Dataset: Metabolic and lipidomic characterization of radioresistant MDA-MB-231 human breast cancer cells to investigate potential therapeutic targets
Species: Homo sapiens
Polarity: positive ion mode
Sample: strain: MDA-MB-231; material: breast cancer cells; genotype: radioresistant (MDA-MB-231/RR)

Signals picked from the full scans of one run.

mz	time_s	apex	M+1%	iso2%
823.7	63	2.4e4	-	-
806.4	63	1.9e4	-	-
783.2	63	1.8e4	-	-
784.5	64	3.5e4	-	-
790.4	64	2.9e4	-	-
774.8	64	2.7e4	-	-
563.4	64	2.4e4	-	-
523.0	64	2.3e4	-	-
1070.5	64	2.0e4	-	-
504.6	64	1.9e4	-	-
533.0	64	1.9e4	-	-
1009.0	64	2.8e4	-	-
1036.4	64	2.8e4	-	-
578.0	64	2.4e4	-	-
531.7	64	2.1e4	-	-
769.3	64	2.0e4	-	-
827.8	64	1.9e4	-	-
774.5	64	2.4e4	-	-
733.6	64	2.8e4	-	-
612.0	64	2.5e4	-	-
782.8	64	2.2e4	-	-
757.8	64	2.2e4	-	-
778.2	64	2.1e4	-	-
773.2	64	1.8e4	-	-
625.0	64	3.3e4	-	-
763.0	64	2.3e4	-	-
608.2	64	2.3e4	-	-
766.3	64	2.2e4	-	-
828.9	64	2.0e4	-	-
797.0	64	2.0e4	-	-
1039.1	64	1.9e4	-	-
759.8	64	3.5e4	-	-
610.6	64	3.4e4	-	-
720.6	64	3.3e4	-	-
814.5	64	3.1e4	-	-
585.2	64	2.9e4	-	-
608.6	64	2.9e4	-	-
775.8	64	2.6e4	-	-
706.6	64	2.5e4	60	-
835.5	64	2.4e4	-	-
